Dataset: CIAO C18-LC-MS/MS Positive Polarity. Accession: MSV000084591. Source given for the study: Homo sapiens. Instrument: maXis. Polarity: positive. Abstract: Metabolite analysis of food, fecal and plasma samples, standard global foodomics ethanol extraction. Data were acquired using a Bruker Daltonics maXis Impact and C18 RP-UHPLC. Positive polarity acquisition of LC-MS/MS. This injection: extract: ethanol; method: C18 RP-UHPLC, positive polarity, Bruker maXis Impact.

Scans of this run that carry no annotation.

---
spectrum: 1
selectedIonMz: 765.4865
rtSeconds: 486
masses: [309.281,184.074,310.284,133.087,89.060,185.077,762.965,762.465,177.113,137.058]
heights: [999,950,281,210,172,141,90,85,80,72]

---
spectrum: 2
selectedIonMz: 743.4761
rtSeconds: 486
masses: [309.282,184.075,310.285,133.086,123.041,181.085,89.060,177.113,740.444,137.060]
heights: [999,622,306,212,115,114,109,106,98,92]

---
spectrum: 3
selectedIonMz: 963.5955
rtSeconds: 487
masses: [963.591,309.281,123.042,919.567,310.286,133.087,123.080,255.122,898.049,89.059]
heights: [999,691,104,92,89,87,75,72,68,67]

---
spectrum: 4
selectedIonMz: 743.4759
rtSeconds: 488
masses: [309.281,184.074,310.283,133.087,177.114,209.081,89.060,137.058,197.078,123.042]
heights: [999,572,264,126,117,109,105,98,95,94]

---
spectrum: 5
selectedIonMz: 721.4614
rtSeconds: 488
masses: [309.282,184.075,133.086,310.285,123.042,137.059,329.156,197.080,181.084,718.941]
heights: [999,286,248,195,114,107,90,80,67,64]

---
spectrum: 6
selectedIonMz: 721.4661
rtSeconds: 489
masses: [309.281,184.074,123.041,310.286,133.086,137.058,89.061,123.080,181.086,209.079]
heights: [999,302,202,197,139,129,95,82,81,75]

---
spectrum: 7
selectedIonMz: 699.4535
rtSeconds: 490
masses: [309.282,133.086,310.285,123.042,137.057,209.079,123.080,184.074,89.059,181.084]
heights: [999,284,218,210,175,166,157,152,147,134]

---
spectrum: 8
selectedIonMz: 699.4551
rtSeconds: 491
masses: [309.283,123.042,310.287,197.078,133.087,137.058,181.085,237.109,341.163,184.075]
heights: [999,282,272,246,232,229,157,155,138,132]

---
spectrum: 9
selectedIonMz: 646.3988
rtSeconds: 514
masses: [646.399,309.283,123.042,329.160,137.059,209.079,255.120,237.111,195.100,341.163]
heights: [999,204,128,106,82,81,57,54,48,46]

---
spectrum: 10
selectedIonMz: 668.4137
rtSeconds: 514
masses: [668.410,123.043,209.080,309.283,237.110,123.080,197.081,255.123,181.086,329.164]
heights: [999,212,151,147,146,131,127,125,124,115]

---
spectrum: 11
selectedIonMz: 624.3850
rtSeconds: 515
masses: [622.037,540.013,624.386,477.995,558.023,476.001,393.976,455.993]
heights: [999,119,80,49,39,26,26,21]

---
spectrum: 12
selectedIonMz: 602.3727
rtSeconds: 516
masses: [602.370,309.282,329.159,209.080,197.081,137.058,181.085,123.043,223.095,341.163]
heights: [999,198,72,70,55,51,48,44,41,40]

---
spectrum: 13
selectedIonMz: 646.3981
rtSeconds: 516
masses: [646.399,329.160,309.283,197.079,123.042,255.123,181.085,193.083,313.162,179.069]
heights: [999,303,241,223,171,168,143,143,129,108]

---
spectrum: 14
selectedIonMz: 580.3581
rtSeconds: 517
masses: [580.357,309.283,310.288,181.083,123.042,209.079,329.160,193.085,123.080,121.101]
heights: [999,237,74,45,44,42,40,39,34,30]

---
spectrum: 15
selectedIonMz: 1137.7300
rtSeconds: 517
masses: [1137.729,184.074,309.284,760.599,310.286,197.078,181.087,761.618,123.042,185.084]
heights: [999,129,33,32,28,18,15,14,13,12]

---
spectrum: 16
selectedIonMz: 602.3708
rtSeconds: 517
masses: [602.370,309.283,123.042,329.160,181.085,255.120,209.080,123.081,310.284,137.057]
heights: [999,282,133,126,96,83,79,72,69,67]

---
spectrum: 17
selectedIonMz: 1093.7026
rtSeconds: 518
masses: [1093.700,184.074,309.284,310.288,760.599,181.085,622.040,311.146,137.058,1091.599]
heights: [999,60,20,19,15,12,12,10,10,9]

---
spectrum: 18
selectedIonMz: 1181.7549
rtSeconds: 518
masses: [1181.756,184.075,760.594,309.282,784.598,785.599,385.190,761.592,197.078,310.282]
heights: [999,769,161,125,117,101,93,84,76,69]

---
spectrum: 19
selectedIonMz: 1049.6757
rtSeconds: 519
masses: [1049.676,309.281,310.287,123.081,253.107,184.077,269.137,197.079,265.108,137.057]
heights: [999,28,20,8,7,7,7,7,6,6]

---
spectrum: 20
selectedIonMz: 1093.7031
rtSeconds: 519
masses: [1093.700,184.074,309.282,310.285,760.605,133.089,181.087,267.120,185.082,137.097]
heights: [999,36,35,23,19,17,17,13,11,10]

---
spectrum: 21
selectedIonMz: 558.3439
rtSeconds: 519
masses: [558.345,309.282,195.100,123.041,255.121,295.154,181.084,209.079,310.287,237.113]
heights: [999,484,157,133,106,105,104,96,88,77]

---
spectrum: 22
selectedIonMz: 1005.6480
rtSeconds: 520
masses: [1005.647,309.280,310.286,197.078,123.040,269.139,195.101,295.152,255.120,184.074]
heights: [999,26,14,13,10,8,7,7,7,6]

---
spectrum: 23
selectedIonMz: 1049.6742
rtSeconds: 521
masses: [1049.675,309.280,310.286,237.113,197.083,184.073,181.085,123.080,89.059,123.041]
heights: [999,96,29,28,27,24,21,18,17,17]

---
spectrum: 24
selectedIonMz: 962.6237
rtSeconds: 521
masses: [962.625,123.044,209.080,195.101,137.058,197.081,211.095,310.285,309.280]
heights: [999,17,15,13,13,12,10,10,10]

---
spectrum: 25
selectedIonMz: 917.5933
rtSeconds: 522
masses: [917.593,309.280,310.286,123.042,123.080,197.080,255.120,184.074,211.093,209.078]
heights: [999,14,14,9,8,8,7,7,7,7]

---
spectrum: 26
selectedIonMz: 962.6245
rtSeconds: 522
masses: [962.623,309.281,123.042,310.287,181.085,211.095,271.117,237.110,960.689,197.080]
heights: [999,54,25,24,19,19,16,15,15,15]

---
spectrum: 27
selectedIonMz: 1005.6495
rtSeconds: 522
masses: [1005.647,309.283,310.286,137.057,133.089,197.080,237.113,177.117,253.108,181.086]
heights: [999,251,72,36,30,29,28,23,22,22]

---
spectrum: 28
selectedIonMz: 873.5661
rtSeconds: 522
masses: [873.566,184.074,123.042,309.279,181.085,195.100,267.119,137.058,253.106,385.186]
heights: [999,27,22,15,14,13,11,11,9,9]

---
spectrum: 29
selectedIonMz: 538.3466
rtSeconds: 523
masses: [538.346,309.281,536.329,123.041,237.109,536.834,123.080,295.153,310.284,181.084]
heights: [999,240,184,141,116,96,86,81,79,65]

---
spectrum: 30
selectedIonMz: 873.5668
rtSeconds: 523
masses: [873.567,184.075,123.042,137.057,255.119,309.282,441.211,310.286,197.079,221.117]
heights: [999,29,19,13,12,11,10,10,10,8]

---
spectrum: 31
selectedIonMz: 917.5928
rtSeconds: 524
masses: [917.594,309.280,310.285,209.079,181.086,325.165,197.079,123.040,211.098,97.064]
heights: [999,100,34,19,14,14,14,13,12,12]

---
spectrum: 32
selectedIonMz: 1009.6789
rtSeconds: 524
masses: [1009.680,1006.654,1005.644,1007.652,310.286,309.281,123.042,184.075,295.155,622.035]
heights: [999,159,129,59,27,25,21,21,14,13]

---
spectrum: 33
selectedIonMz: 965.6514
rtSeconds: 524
masses: [965.653,962.626,961.621,963.624,309.281,310.287,137.058,123.080,123.042,295.154]
heights: [999,103,86,44,26,22,10,8,7,7]

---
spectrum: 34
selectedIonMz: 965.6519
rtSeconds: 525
masses: [965.652,962.625,961.623,963.628,309.284,310.284,123.080,123.042,255.121,622.040]
heights: [999,109,87,49,24,16,15,14,9,8]

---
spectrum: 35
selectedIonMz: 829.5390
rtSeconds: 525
masses: [829.539,184.075,309.282,123.042,137.058,255.122,237.111,385.185,387.199,253.106]
heights: [999,160,32,31,23,22,22,20,18,17]

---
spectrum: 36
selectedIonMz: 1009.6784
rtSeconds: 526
masses: [1009.678,1006.650,1005.648,1007.656,181.083,184.074,1007.564,307.153,237.108,211.096]
heights: [999,677,600,290,82,78,60,57,57,54]

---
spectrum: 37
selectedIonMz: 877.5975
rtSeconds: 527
masses: [877.598,874.569,875.574,310.287,873.565,184.075,309.280,197.079,123.042,181.084]
heights: [999,55,22,21,20,18,12,10,10,8]

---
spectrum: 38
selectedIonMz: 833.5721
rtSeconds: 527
masses: [833.571,184.074,830.545,831.546,829.538,185.078,197.079,209.080,310.286,137.058]
heights: [999,328,99,40,24,22,21,15,15,14]

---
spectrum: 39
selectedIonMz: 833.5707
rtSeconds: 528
masses: [833.571,184.074,830.544,831.546,310.283,197.079,829.534,123.041,309.280,137.058]
heights: [999,238,44,17,15,15,15,12,12,12]

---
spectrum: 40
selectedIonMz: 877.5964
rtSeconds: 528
masses: [877.598,874.570,184.073,875.574,873.562,123.042,309.280,310.284,197.079,255.122]
heights: [999,134,72,66,66,34,33,22,21,20]

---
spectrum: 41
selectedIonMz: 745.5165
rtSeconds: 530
masses: [745.516,184.074,123.041,185.078,181.084,742.494,255.122,137.058,385.187,197.078]
heights: [999,822,39,32,29,26,23,23,22,20]

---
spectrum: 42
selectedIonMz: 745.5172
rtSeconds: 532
masses: [184.074,745.517,185.077,123.042,181.084,742.491,255.121,125.000,195.100,209.079]
heights: [999,998,56,53,41,40,40,34,32,24]

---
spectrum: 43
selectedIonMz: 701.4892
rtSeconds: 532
masses: [701.491,184.074,123.041,209.080,255.123,237.111,385.185,329.161,387.200,223.096]
heights: [999,48,32,32,27,25,25,24,20,20]

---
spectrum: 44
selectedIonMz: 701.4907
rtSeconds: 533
masses: [701.490,184.073,123.042,197.080,209.079,329.161,255.125,181.086,385.186,387.201]
heights: [999,149,64,62,60,59,57,54,47,44]

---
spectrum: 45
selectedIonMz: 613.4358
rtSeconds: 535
masses: [613.436,123.041,181.084,209.080,137.058,237.110,329.159,311.148,179.069,295.155]
heights: [999,90,69,63,53,53,50,48,46,44]

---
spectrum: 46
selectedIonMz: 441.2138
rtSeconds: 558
masses: [123.042,181.085,255.121,179.105,237.111,209.079,123.080,235.130,195.098,121.063]
heights: [999,486,413,308,305,298,283,282,263,256]

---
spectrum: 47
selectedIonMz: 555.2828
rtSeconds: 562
masses: [553.378,123.041,123.079,181.084,295.155,237.112,137.058,209.078,197.078,195.100]
heights: [999,630,554,547,504,436,378,376,350,337]

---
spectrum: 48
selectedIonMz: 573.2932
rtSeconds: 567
masses: [123.041,329.159,181.084,195.100,197.079,137.057,313.164,209.079,237.110,183.063]
heights: [999,768,665,534,453,403,400,382,378,335]

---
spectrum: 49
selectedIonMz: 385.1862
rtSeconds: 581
masses: [255.120,183.063,123.080,123.042,181.082,209.079,137.095,197.077,237.112,139.075]
heights: [999,737,546,459,358,221,218,214,214,213]

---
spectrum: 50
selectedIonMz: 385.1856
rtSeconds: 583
masses: [255.121,183.064,197.080,123.041,137.057,181.084,121.063,97.063,179.105,123.080]
heights: [999,575,480,437,372,360,355,268,251,218]

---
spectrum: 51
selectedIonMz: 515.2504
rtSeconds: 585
masses: [123.042,197.080,181.084,255.120,195.099,237.110,223.093,137.058,123.079,209.077]
heights: [999,775,613,554,532,505,427,416,415,414]

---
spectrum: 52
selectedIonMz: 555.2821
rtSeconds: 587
masses: [123.041,181.084,237.110,193.085,137.056,195.101,163.073,295.153,267.122,311.149]
heights: [999,941,746,544,539,501,476,464,428,376]

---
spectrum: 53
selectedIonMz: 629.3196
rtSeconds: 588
masses: [329.159,123.042,181.083,197.078,137.057,209.078,255.122,341.160,123.081,323.148]
heights: [999,668,636,502,493,445,440,438,344,331]

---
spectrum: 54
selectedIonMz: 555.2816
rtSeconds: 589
masses: [123.041,237.110,181.083,179.067,195.100,223.093,197.080,295.153,255.124,209.079]
heights: [999,731,720,641,613,502,478,467,452,449]

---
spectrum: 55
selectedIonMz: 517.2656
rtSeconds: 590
masses: [515.444,123.041,123.079,255.122,181.083,197.079,97.064,237.110,267.119,179.069]
heights: [999,919,554,527,504,491,310,308,284,279]

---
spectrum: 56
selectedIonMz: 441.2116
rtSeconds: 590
masses: [123.041,123.080,237.111,255.121,181.082,137.057,209.079,195.100,197.077,193.084]
heights: [999,629,546,540,473,431,431,397,385,375]

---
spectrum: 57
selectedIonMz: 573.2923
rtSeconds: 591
masses: [571.475,123.041,329.158,255.121,181.083,237.111,195.100,223.094,295.154,313.163]
heights: [999,973,794,787,740,632,560,433,409,406]

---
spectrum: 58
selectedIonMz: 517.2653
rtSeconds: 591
masses: [515.445,123.080,123.041,255.121,181.084,137.057,197.080,195.098,193.085,517.260]
heights: [999,647,630,605,574,485,364,344,319,305]

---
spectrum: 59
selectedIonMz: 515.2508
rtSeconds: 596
masses: [123.041,181.083,255.118,267.121,209.079,197.077,195.100,123.080,271.115,237.111]
heights: [999,677,530,477,464,445,425,424,370,336]

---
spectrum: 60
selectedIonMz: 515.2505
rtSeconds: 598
masses: [123.042,181.083,255.120,197.079,123.080,137.057,267.118,193.085,195.100,209.079]
heights: [999,742,710,516,506,469,437,412,406,394]

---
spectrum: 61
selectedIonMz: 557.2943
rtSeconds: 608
masses: [123.041,123.080,181.083,195.100,237.109,255.121,197.078,313.163,295.154,179.067]
heights: [999,625,609,579,529,517,441,417,395,357]

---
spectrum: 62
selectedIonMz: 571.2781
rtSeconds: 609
masses: [123.042,137.057,329.158,209.078,181.083,197.078,255.121,313.163,123.080,193.083]
heights: [999,919,901,742,735,700,597,549,530,461]

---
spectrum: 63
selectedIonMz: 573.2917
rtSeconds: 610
masses: [123.042,329.158,255.120,181.083,137.058,123.080,195.100,571.472,197.078,209.080]
heights: [999,918,827,724,606,598,583,579,573,543]

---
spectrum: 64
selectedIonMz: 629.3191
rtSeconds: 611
masses: [329.158,123.041,209.079,313.161,181.083,195.099,197.078,255.121,123.080,311.148]
heights: [999,833,557,525,495,494,466,449,413,375]

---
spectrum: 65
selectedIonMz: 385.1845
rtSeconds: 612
masses: [255.120,123.041,183.063,123.080,121.062,109.100,181.083,137.058,111.080,121.101]
heights: [999,677,447,413,321,284,251,234,217,206]

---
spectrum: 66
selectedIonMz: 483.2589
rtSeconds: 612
masses: [123.041,237.111,181.083,137.058,123.080,209.078,223.093,109.100,193.083,179.067]
heights: [999,796,631,608,531,494,453,417,415,392]

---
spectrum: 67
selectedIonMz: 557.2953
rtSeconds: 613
masses: [123.041,181.083,197.077,209.078,237.110,123.081,195.099,223.093,295.152,313.163]
heights: [999,744,559,547,520,520,503,462,445,421]

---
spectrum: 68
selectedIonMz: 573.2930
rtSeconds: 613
masses: [329.157,123.041,181.084,255.121,137.057,197.078,209.077,123.080,195.098,311.146]
heights: [999,757,745,694,603,542,499,485,413,391]

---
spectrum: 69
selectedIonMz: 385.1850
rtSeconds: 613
masses: [255.121,183.062,123.041,123.080,181.083,195.099,137.058,179.106,121.063,165.052]
heights: [999,661,523,377,343,294,248,219,205,204]

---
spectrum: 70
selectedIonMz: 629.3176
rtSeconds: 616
masses: [329.157,123.041,137.058,181.082,323.147,255.121,209.078,195.100,197.078,123.080]
heights: [999,779,595,568,500,466,440,433,433,386]

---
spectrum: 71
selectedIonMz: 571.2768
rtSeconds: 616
masses: [123.040,181.084,137.056,209.079,329.158,123.079,195.100,237.109,267.122,313.161]
heights: [999,611,489,486,482,370,361,361,336,324]

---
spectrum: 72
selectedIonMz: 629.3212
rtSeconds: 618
masses: [329.158,123.041,255.121,313.163,181.084,137.056,209.078,197.079,325.164,341.157]
heights: [999,730,464,452,437,425,366,350,336,314]

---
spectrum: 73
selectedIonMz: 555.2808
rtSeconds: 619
masses: [181.084,123.041,237.110,209.077,123.079,195.099,137.056,295.150,197.078,109.100]
heights: [999,941,711,628,581,494,460,415,414,346]

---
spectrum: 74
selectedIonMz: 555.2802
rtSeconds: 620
masses: [123.041,181.084,237.110,295.151,195.100,209.078,123.081,255.122,179.067,163.072]
heights: [999,794,702,611,596,574,563,508,467,458]

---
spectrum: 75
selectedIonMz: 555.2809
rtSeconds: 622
masses: [123.041,181.084,195.099,295.151,237.109,255.121,137.057,124.086,123.079,309.132]
heights: [999,773,696,635,519,512,510,495,476,433]

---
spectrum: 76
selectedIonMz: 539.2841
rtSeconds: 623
masses: [282.279,123.041,123.080,295.150,181.082,109.100,237.108,209.081,295.115,283.280]
heights: [999,518,435,402,324,308,291,274,240,229]

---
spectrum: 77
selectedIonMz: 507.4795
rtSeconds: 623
masses: [109.101,123.116,123.080,137.132,505.465,489.468,151.148,137.094,95.085,121.101]
heights: [999,635,602,565,557,554,487,447,427,372]

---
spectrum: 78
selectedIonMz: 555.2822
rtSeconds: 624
masses: [123.041,237.110,181.084,137.057,295.154,255.119,251.128,195.097,123.079,209.078]
heights: [999,959,935,698,638,630,608,599,574,511]

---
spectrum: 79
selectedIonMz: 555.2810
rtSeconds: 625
masses: [123.041,181.083,237.109,123.080,209.078,197.078,97.064,137.056,221.114,193.083]
heights: [999,739,605,595,588,568,474,442,440,425]

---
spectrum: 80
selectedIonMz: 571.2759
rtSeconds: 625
masses: [123.042,181.083,329.159,197.078,237.108,123.080,295.151,267.120,137.056,209.078]
heights: [999,962,939,762,679,638,538,504,494,475]

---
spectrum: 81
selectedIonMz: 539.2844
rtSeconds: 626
masses: [282.280,123.042,123.080,181.085,237.108,195.100,295.152,235.129,123.116,109.100]
heights: [999,396,354,332,316,284,251,244,218,216]

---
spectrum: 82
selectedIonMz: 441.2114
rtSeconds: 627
masses: [123.041,123.080,255.121,179.067,124.086,237.110,251.126,195.100,209.078,181.083]
heights: [999,648,517,435,429,378,362,355,349,348]

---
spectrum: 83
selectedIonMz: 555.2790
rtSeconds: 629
masses: [123.041,181.082,237.109,295.152,123.080,195.098,255.121,177.090,223.093,209.078]
heights: [999,599,479,472,444,383,382,353,351,332]

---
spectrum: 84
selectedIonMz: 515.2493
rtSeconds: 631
masses: [123.041,181.083,123.079,255.120,237.109,197.078,195.101,137.057,183.062,139.074]
heights: [999,867,821,795,577,539,488,441,433,402]

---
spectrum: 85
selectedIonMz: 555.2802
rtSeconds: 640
masses: [181.084,123.040,123.079,195.097,237.108,113.058,193.084,295.151,179.104,209.079]
heights: [999,895,598,529,459,418,415,414,408,402]

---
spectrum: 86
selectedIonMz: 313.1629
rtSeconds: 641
masses: [123.080,181.084,97.064,111.043,109.100,183.064,121.101,107.085,159.116,139.111]
heights: [999,513,415,357,315,315,311,309,280,275]

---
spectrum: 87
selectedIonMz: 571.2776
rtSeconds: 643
masses: [123.041,329.157,195.099,123.080,237.110,181.082,255.121,137.056,313.161,97.064]
heights: [999,654,533,513,491,477,453,408,400,374]

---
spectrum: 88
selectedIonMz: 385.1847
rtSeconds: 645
masses: [255.121,183.063,123.080,123.040,137.095,109.100,139.074,124.087,138.064,121.099]
heights: [999,819,741,536,485,359,328,298,291,286]

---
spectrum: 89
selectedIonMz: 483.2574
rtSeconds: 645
masses: [124.086,123.080,123.040,237.110,181.083,139.073,483.259,235.130,255.122,179.106]
heights: [999,486,399,281,260,207,162,157,155,153]

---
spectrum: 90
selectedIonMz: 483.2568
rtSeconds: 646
masses: [124.086,123.080,123.041,109.100,181.083,237.109,235.130,165.089,351.179,195.099]
heights: [999,533,524,400,387,341,324,281,277,269]

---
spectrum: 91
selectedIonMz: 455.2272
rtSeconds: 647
masses: [124.087,109.101,123.040,209.078,181.082,123.079,195.100,123.116,237.110,455.227]
heights: [999,573,540,515,447,437,425,415,321,318]

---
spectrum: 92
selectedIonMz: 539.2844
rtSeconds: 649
masses: [282.281,123.080,123.041,124.085,137.096,181.081,109.100,295.150,95.084,237.109]
heights: [999,653,600,439,357,354,347,332,301,301]

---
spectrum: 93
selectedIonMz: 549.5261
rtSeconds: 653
masses: [531.515,123.079,109.100,137.097,151.147,123.041,137.130,123.116,97.064,95.085]
heights: [999,921,906,699,687,666,628,624,458,449]

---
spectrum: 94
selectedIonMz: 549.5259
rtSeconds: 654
masses: [123.116,109.101,123.079,531.515,95.085,151.148,137.095,111.079,124.085,137.132]
heights: [999,954,845,785,711,657,589,581,468,427]

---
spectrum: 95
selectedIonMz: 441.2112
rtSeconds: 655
masses: [124.086,123.080,237.109,255.121,123.040,181.083,179.105,235.130,137.096,113.061]
heights: [999,780,479,415,410,365,347,330,327,246]

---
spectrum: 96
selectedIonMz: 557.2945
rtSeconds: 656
masses: [123.080,124.086,123.041,181.083,237.110,97.065,197.078,311.147,179.104,137.057]
heights: [999,955,733,559,503,501,410,394,393,387]

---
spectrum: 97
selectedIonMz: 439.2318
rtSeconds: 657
masses: [124.085,123.080,123.041,121.101,95.085,209.078,181.083,139.075,109.101,197.077]
heights: [999,572,321,292,290,254,250,223,219,214]

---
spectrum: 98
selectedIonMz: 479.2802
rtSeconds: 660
masses: [479.281,123.080,124.086,225.125,181.085,95.085,123.042,113.060,137.095,97.064]
heights: [999,837,743,428,391,354,336,245,240,226]

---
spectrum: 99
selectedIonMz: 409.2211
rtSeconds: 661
masses: [124.086,123.080,109.101,237.108,123.041,137.095,223.094,97.065,123.115,179.067]
heights: [999,639,490,342,336,317,267,257,241,228]

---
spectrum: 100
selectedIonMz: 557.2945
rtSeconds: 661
masses: [124.086,123.080,123.041,181.082,197.077,137.096,295.153,255.119,139.075,179.103]
heights: [999,866,739,455,421,407,380,347,344,338]

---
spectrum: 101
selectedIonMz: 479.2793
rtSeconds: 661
masses: [479.283,124.086,123.080,109.101,123.041,121.101,181.087,254.153,123.116,225.124]
heights: [999,960,829,550,373,353,299,297,296,295]

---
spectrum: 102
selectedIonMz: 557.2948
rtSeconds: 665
masses: [124.086,123.080,181.083,137.057,123.042,97.065,313.162,255.121,195.100,139.074]
heights: [999,732,696,581,570,466,403,381,369,362]

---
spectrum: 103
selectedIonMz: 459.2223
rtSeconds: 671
masses: [123.080,123.041,255.120,124.085,109.101,197.078,109.063,456.326,97.063,137.095]
heights: [999,456,412,359,345,303,303,299,291,249]

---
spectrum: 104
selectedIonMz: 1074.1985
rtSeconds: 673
masses: [1074.197,309.279,310.282,133.084,622.034,177.112,89.058,525.294,283.265,525.373]
heights: [999,638,145,46,42,34,20,20,18,17]

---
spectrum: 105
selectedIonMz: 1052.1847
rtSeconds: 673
masses: [1052.184,309.279,310.283,133.084,622.035,283.264,177.111,89.059,1049.711,525.281]
heights: [999,629,125,74,63,38,35,23,23,19]

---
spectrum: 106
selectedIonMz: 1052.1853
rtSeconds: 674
masses: [1052.183,309.280,310.282,622.028,133.085,89.058,311.286,525.294,283.266,177.113]
heights: [999,537,139,43,40,28,28,24,21,21]

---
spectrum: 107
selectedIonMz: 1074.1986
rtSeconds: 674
masses: [1074.197,309.279,310.283,133.085,569.316,622.030,177.112,613.344,89.060,123.078]
heights: [999,525,102,41,33,33,28,19,18,18]

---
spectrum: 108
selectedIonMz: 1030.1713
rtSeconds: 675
masses: [1030.170,309.278,310.283,133.085,622.029,283.265,311.283,89.060,177.112,1027.659]
heights: [999,523,117,43,32,30,25,23,22,19]

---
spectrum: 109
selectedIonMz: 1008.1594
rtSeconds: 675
masses: [1008.157,309.279,310.282,622.037,283.263,133.086,123.079,529.259,247.243,1005.171]
heights: [999,430,114,59,43,42,33,21,18,18]

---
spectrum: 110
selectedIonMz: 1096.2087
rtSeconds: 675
masses: [1096.210,309.279,310.282,133.086,622.032,311.284,177.111,569.407,89.058,569.319]
heights: [999,495,110,54,50,34,31,23,21,20]

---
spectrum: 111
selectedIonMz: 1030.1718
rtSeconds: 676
masses: [1030.170,309.279,310.283,133.085,89.060,622.033,177.111,525.292,283.264,569.314]
heights: [999,489,127,47,21,20,19,18,17,15]

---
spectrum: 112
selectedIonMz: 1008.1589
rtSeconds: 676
masses: [1008.157,309.279,310.284,622.031,133.085,123.079,613.342,283.266,569.311,113.059]
heights: [999,500,115,47,38,20,16,16,15,15]

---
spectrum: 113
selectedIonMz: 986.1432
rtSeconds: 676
masses: [986.144,309.279,310.281,133.086,622.020,283.265,311.286,525.290,181.084,265.251]
heights: [999,519,130,38,26,21,20,19,16,16]

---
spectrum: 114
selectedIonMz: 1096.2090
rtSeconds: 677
masses: [1096.208,309.280,310.285,133.086,622.027,481.264,1008.665,123.079,1008.154,1093.702]
heights: [999,550,142,63,57,30,28,24,23,23]

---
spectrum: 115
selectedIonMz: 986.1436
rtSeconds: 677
masses: [986.144,309.278,310.282,133.084,622.031,123.080,253.105,89.059,283.267,123.040]
heights: [999,548,159,47,31,22,21,19,18,17]

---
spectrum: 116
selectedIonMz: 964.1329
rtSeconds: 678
masses: [964.129,309.280,310.285,622.032,123.080,133.087,283.264,89.060,569.311,153.089]
heights: [999,569,94,60,32,31,26,26,22,20]

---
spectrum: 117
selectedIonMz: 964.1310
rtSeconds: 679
masses: [964.129,309.279,310.283,622.037,133.086,283.262,961.677,265.252,97.063,311.283]
heights: [999,485,126,33,32,23,19,18,18,18]

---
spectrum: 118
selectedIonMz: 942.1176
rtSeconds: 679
masses: [942.117,309.279,310.282,123.039,255.120,622.033,133.085,123.081,139.073,237.110]
heights: [999,483,80,32,31,29,25,21,20,20]
